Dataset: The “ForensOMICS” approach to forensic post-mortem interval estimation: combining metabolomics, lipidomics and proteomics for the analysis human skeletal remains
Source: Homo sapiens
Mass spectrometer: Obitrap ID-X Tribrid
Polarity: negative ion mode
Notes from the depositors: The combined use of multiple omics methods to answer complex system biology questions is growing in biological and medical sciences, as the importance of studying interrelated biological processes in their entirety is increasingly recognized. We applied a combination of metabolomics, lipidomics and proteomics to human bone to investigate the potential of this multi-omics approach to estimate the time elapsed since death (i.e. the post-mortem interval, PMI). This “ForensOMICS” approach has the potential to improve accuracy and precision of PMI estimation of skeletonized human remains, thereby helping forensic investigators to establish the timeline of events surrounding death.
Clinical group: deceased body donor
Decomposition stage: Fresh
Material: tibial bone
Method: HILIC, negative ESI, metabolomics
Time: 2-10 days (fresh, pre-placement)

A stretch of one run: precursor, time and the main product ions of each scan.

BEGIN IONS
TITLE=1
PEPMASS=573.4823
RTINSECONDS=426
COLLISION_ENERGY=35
100.0344 42
101.8939 39
134.8405 49
174.9551 47
265.0057 43
299.2889 50
503.2235 51
527.3401 100
536.4095 57
END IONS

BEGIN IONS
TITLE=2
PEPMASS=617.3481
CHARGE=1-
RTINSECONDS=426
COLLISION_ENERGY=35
102.0951 5
102.9564 5
114.1458 6
116.8821 6
180.9819 5
224.8852 6
295.3259 5
338.0499 6
375.2389 8
376.2394 12
463.2869 13
480.2944 30
481.2976 100
528.6422 6
555.3182 9
571.3474 77
END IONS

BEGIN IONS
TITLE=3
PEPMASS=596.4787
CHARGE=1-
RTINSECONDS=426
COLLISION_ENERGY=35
90.6042 7
106.3076 7
124.5144 7
139.8849 8
173.4032 100
173.4127 28
218.4150 8
273.8709 9
326.5709 8
342.4641 8
414.1143 8
END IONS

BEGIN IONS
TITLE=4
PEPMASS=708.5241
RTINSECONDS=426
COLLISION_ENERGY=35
83.8761 76
100.0326 70
104.9527 81
131.9878 65
164.9274 81
193.1975 74
237.3015 79
253.0848 75
355.0753 73
472.2377 67
515.7372 100
680.1052 95
END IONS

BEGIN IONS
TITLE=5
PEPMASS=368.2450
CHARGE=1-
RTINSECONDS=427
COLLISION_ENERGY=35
90.9991 15
118.8890 16
135.8456 14
199.0445 30
224.0757 59
296.0965 50
306.7646 15
324.0916 100
END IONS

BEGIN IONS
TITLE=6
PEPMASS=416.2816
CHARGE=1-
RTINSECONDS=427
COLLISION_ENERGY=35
84.0085 100
101.1399 3
288.8483 3
331.2653 8
END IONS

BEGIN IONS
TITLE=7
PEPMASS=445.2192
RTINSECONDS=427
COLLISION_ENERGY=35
68.8944 4
68.9952 36
95.9131 3
104.9532 14
112.9849 100
120.9857 3
150.9063 4
163.8663 4
217.2710 4
227.0221 4
240.9278 8
393.8823 3
410.3846 4
424.3951 4
END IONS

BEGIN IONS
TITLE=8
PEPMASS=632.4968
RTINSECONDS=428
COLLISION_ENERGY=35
162.8232 93
326.2330 95
433.8586 94
552.4110 100
END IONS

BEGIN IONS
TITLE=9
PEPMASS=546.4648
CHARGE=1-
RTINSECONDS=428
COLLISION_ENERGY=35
82.9684 12
83.0231 12
121.0764 10
269.2607 10
336.8150 15
464.2774 13
482.2977 70
500.3061 100
546.4644 17
END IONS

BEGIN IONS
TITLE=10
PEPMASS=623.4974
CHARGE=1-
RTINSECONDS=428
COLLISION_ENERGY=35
92.4070 15
101.6574 17
107.2673 17
110.6205 17
173.4009 92
173.4105 100
227.5196 18
279.2619 15
429.7684 16
END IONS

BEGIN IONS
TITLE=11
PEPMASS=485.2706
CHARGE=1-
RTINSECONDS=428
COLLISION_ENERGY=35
96.9595 8
100.9329 48
113.1229 6
115.9199 38
116.9278 100
153.0217 33
367.3273 8
396.4005 6
438.9533 6
453.7451 6
485.2715 97
END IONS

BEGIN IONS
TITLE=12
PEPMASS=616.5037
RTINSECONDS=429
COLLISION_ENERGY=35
375.2368 13
462.2846 9
480.2949 100
509.3792 2
552.3348 3
554.3145 6
570.3445 55
END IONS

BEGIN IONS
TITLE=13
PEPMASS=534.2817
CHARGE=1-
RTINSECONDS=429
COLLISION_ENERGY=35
81.0948 36
113.9738 43
408.7855 42
470.2112 100
480.2953 68
498.3044 77
END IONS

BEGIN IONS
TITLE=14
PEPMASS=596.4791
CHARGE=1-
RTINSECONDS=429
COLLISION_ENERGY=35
133.9470 92
168.1943 87
242.0115 87
278.7137 82
342.6989 79
452.3124 75
523.9637 100
END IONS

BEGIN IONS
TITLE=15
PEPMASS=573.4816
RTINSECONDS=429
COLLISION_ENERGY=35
78.9772 54
109.9532 51
124.9142 65
164.9266 63
174.9553 81
474.5645 63
527.3383 100
END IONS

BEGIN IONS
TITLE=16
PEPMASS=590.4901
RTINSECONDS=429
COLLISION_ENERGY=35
104.9958 57
528.9478 56
575.1576 49
590.4907 100
END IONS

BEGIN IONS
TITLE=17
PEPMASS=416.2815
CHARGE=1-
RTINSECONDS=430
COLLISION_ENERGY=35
69.4849 3
84.0085 100
84.6585 3
89.3135 3
95.4534 3
104.9906 3
164.3879 4
173.4034 22
331.2653 8
END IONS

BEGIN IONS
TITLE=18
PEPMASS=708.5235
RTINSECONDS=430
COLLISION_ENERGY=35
138.0884 68
151.0291 61
231.9414 75
340.7303 68
345.9883 71
651.1260 100
685.4908 76
END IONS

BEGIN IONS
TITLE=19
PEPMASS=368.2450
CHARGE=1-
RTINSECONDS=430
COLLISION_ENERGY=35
100.1264 26
127.0015 23
135.9103 25
181.0345 25
197.1225 24
197.1326 23
199.0457 27
213.2651 20
215.7992 23
224.0757 45
280.1933 22
296.0969 63
324.0915 100
361.8630 28
END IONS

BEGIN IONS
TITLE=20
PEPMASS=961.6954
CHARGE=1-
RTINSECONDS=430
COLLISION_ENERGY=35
104.8924 43
110.0071 45
126.8345 65
196.1684 68
204.8696 74
247.7674 100
294.2267 94
384.1171 81
646.6348 85
665.2966 82
689.5086 97
END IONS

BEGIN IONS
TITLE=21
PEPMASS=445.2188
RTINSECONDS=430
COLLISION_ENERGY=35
68.9952 29
72.8925 3
104.9532 17
112.9849 100
133.1005 4
177.0677 4
177.0768 4
240.9272 9
289.7197 3
394.6809 4
END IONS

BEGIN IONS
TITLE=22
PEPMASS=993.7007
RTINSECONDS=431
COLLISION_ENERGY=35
118.8440 27
132.8699 29
150.1680 36
170.8115 39
180.1514 40
200.8711 38
268.1491 40
294.8516 47
439.7068 44
526.4381 47
669.9975 49
787.2829 46
993.7036 100
END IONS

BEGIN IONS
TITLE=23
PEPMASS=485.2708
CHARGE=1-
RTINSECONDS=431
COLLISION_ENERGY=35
97.8751 21
100.9329 34
111.1438 18
116.8798 18
116.9278 64
153.0219 72
179.0946 23
358.9108 20
367.1728 19
376.0415 19
387.1323 19
485.2719 100
END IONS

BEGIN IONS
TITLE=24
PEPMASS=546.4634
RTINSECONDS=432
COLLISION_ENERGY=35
84.9369 18
99.0690 18
195.2033 19
397.4706 18
482.2954 99
500.3064 100
END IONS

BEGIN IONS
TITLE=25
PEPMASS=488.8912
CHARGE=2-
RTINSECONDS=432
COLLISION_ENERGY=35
112.9849 44
147.2803 20
147.2973 27
147.3065 80
147.3175 72
147.3262 36
147.3352 23
148.9557 22
173.4007 52
173.4098 100
177.0911 38
181.1561 21
216.9434 33
284.9291 40
306.1327 22
352.9180 23
367.8830 24
516.8119 24
590.4436 25
608.3422 26
808.6656 24
893.1358 31
END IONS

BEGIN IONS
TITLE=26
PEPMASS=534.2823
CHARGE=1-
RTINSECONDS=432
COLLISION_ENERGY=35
110.0909 54
161.1440 53
339.2435 61
470.2102 100
498.3042 91
END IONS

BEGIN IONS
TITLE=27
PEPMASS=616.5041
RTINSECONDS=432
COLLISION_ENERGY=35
375.2368 12
462.2845 12
480.2948 100
480.3528 2
552.3329 4
554.3130 6
570.3447 60
END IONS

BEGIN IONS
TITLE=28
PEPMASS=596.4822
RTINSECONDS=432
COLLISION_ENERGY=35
107.0442 85
139.1798 75
152.8578 75
394.4715 98
459.2975 70
493.8047 100
521.8998 75
594.7131 81
END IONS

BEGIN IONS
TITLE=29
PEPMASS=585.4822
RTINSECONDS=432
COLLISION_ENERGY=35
74.0774 34
94.8840 36
95.8739 32
139.0061 100
142.8993 35
195.0583 32
206.2430 33
278.8711 36
446.8421 37
502.0308 38
END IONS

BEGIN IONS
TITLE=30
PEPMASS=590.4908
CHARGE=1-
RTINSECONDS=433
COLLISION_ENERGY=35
107.0021 100
153.1685 76
224.8284 100
590.4937 97
END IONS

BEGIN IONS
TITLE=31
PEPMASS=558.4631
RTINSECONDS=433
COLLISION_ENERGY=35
84.0558 96
151.1460 94
195.2202 93
220.7648 84
520.3593 100
END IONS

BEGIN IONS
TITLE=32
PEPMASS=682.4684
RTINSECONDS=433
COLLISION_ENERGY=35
85.9727 8
100.9328 70
115.9197 55
158.9743 100
237.1420 8
258.1110 8
514.7618 8
549.6708 9
579.7974 9
662.3516 9
END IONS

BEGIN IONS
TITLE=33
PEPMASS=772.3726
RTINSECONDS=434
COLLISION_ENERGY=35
100.9329 19
102.0622 3
115.9201 7
120.9915 3
122.1411 3
125.8299 3
158.9744 21
327.9421 5
330.0966 4
462.2841 58
489.3234 5
594.3810 100
726.4775 58
766.8035 4
END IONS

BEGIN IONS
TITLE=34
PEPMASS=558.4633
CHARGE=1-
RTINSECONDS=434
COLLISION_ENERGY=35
112.9849 100
291.7108 9
298.6934 10
322.0670 10
328.1251 9
350.7807 10
463.9041 9
539.0162 10
END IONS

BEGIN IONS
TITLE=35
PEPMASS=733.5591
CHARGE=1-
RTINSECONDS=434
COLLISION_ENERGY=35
88.9722 17
90.0010 17
94.0402 18
97.0651 22
144.8763 24
204.7844 30
285.0328 34
390.0659 36
403.9641 32
465.2851 42
555.3356 43
597.3864 50
627.5197 57
687.4330 100
687.5771 46
707.6277 41
717.5305 36
END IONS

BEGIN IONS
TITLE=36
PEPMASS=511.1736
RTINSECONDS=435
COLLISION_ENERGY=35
102.9561 72
112.9850 15
238.8695 17
238.9303 40
248.1179 12
248.9603 12
303.2440 13
306.9168 14
315.0608 35
333.0715 100
336.1388 13
363.9533 12
465.1685 55
END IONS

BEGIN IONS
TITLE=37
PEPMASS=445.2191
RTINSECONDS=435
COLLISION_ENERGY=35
68.9952 35
104.9532 11
112.9849 100
150.1651 4
183.9842 6
END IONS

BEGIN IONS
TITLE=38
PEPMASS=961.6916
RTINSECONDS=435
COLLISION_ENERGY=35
112.8776 64
118.0967 64
270.1740 99
302.7646 95
339.0296 100
512.2067 92
END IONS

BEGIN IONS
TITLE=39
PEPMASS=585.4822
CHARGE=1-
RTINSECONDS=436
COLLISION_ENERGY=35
76.8714 40
85.9184 36
96.9597 40
139.0061 100
141.1350 34
146.0829 32
215.7906 37
246.2074 37
413.6673 42
579.5191 42
END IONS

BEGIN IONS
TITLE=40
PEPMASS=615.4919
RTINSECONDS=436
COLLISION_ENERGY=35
84.1023 82
104.9750 82
119.8427 95
128.9022 73
181.9637 75
209.2229 100
273.9487 93
379.9355 75
END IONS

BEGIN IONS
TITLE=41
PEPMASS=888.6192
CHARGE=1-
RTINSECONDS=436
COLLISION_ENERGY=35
96.9593 3
104.9879 2
104.9922 2
123.8615 2
139.1493 2
142.9443 2
189.1839 2
216.0291 2
217.7626 2
255.8127 3
260.1830 2
289.1066 3
433.9756 3
577.0345 3
632.9285 3
888.6191 100
END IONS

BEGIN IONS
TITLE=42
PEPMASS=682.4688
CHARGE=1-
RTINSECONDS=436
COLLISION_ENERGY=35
100.9329 88
104.9250 3
115.9200 53
158.9746 100
262.9653 2
270.2762 2
306.0727 2
665.4090 3
END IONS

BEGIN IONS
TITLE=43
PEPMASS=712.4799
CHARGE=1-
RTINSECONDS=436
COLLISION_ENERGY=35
100.9337 100
115.9206 29
131.8240 17
158.9755 95
183.1340 14
251.1011 16
269.0157 14
315.7563 15
436.6804 16
589.3114 18
END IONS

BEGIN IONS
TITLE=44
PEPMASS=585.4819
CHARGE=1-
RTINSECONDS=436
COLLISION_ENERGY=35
95.1198 15
112.9850 27
188.0300 12
213.2250 13
263.2061 13
289.0634 13
314.1389 13
342.2180 13
379.8208 13
552.4979 100
END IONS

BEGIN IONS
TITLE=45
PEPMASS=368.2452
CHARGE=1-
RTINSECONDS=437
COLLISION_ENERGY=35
61.0784 24
153.8732 21
199.0444 27
207.2576 22
224.0757 67
250.8906 20
296.0973 63
324.0914 100
END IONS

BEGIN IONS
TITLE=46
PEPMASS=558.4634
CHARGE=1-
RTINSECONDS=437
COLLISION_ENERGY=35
80.0637 23
86.9316 22
246.8102 24
347.0905 22
417.3362 22
438.1994 22
558.4647 100
END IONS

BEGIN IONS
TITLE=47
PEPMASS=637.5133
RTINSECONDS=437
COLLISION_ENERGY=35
84.0086 23
112.9850 100
114.9124 13
156.8346 11
294.1605 13
300.7667 13
414.3186 13
455.7299 11
552.4983 28
END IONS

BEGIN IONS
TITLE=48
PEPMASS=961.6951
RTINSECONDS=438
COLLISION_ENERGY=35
107.9975 57
119.0165 63
148.9675 74
152.8084 69
182.0280 91
367.9808 100
END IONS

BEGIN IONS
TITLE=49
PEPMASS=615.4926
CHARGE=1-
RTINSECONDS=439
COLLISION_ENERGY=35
82.7924 13
97.0881 11
97.7976 11
101.7442 11
122.3940 11
125.7493 13
132.7486 12
163.7239 11
170.2616 11
173.4020 100
173.4116 52
175.3130 11
183.4678 12
245.9588 10
527.7949 14
END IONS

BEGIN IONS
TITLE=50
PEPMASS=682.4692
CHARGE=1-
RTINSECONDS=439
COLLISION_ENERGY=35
81.0513 7
100.9328 87
115.9198 60
158.9743 100
167.0040 7
215.8310 6
274.8786 7
305.0089 6
END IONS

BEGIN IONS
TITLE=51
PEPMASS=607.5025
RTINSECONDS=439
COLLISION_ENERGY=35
100.9332 3
125.0600 4
195.1376 9
206.0570 3
207.0649 5
219.1377 14
223.1327 37
234.0514 4
247.1327 19
251.0544 2
263.1275 6
267.2679 5
269.2833 2
280.0938 15
281.2472 5
291.1223 26
293.1739 5
337.1640 100
395.3505 3
504.3439 15
561.4147 5
561.4887 3
END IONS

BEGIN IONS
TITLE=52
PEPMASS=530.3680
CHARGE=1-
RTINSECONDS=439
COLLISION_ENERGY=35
84.0086 100
84.9752 55
96.1028 59
151.9029 47
156.0976 55
158.0382 55
172.1949 47
295.7707 52
339.9502 48
379.9829 49
528.8621 55
END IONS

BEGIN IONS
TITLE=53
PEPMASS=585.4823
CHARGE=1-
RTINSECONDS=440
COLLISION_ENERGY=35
139.0063 100
150.0478 23
218.0975 26
255.1315 22
464.9117 29
END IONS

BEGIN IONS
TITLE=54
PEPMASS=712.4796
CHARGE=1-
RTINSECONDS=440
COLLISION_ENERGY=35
100.9337 100
103.0992 9
103.9887 9
104.9627 9
104.9661 14
115.9208 40
155.8437 11
158.9756 99
368.7611 11
368.7937 11
399.1274 13
481.0285 11
END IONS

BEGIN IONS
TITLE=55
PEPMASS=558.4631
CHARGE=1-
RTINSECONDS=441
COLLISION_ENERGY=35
115.0754 86
117.0238 83
270.0379 100
443.0511 79
460.9781 89
522.4971 94
550.8716 93
END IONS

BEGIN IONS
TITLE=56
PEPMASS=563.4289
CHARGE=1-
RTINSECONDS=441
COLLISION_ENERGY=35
98.8776 4
104.9991 4
115.9205 4
164.0836 6
192.0777 7
249.1481 7
293.1386 6
302.2715 4
336.3637 4
458.3862 4
534.9734 4
553.4222 5
563.4296 100
END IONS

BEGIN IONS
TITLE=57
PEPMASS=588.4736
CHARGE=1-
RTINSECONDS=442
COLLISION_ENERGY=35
79.9679 20
90.0109 18
104.9276 22
108.9023 19
112.9851 31
373.7857 21
456.1534 19
552.4975 84
588.4736 100
END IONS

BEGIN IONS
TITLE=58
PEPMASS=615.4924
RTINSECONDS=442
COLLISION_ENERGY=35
164.9292 92
165.0639 87
168.1091 80
533.9438 95
583.2663 100
END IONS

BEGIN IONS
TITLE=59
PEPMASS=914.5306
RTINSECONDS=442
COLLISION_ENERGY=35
100.8781 19
104.9228 18
104.9623 24
112.9847 100
141.9196 22
332.9572 31
349.2869 32
351.8315 40
388.4118 33
392.3050 30
868.6000 52
END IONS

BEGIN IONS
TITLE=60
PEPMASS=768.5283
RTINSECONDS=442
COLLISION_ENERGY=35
147.0142 14
149.8999 15
206.9141 17
222.1395 19
255.2311 100
471.0017 22
608.1201 21
718.5364 97
END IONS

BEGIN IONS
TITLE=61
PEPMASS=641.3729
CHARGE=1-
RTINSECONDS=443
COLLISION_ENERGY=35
104.9659 18
149.1196 17
194.9838 19
199.7643 21
325.8513 19
464.2733 31
465.2710 55
505.3191 20
507.3204 90
592.8710 19
597.3693 100
END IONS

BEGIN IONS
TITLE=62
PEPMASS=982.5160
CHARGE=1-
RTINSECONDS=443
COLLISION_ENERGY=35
107.1358 29
112.0759 25
112.9850 100
120.0873 30
144.8939 28
149.8561 33
182.8681 34
239.0793 36
282.9686 37
300.3719 49
359.9589 46
419.6800 42
END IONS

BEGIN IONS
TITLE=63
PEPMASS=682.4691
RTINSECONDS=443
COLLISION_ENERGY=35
112.9124 81
118.9512 100
133.9322 88
183.9126 100
215.1499 91
235.9306 100
236.2023 88
279.0782 87
283.1090 88
END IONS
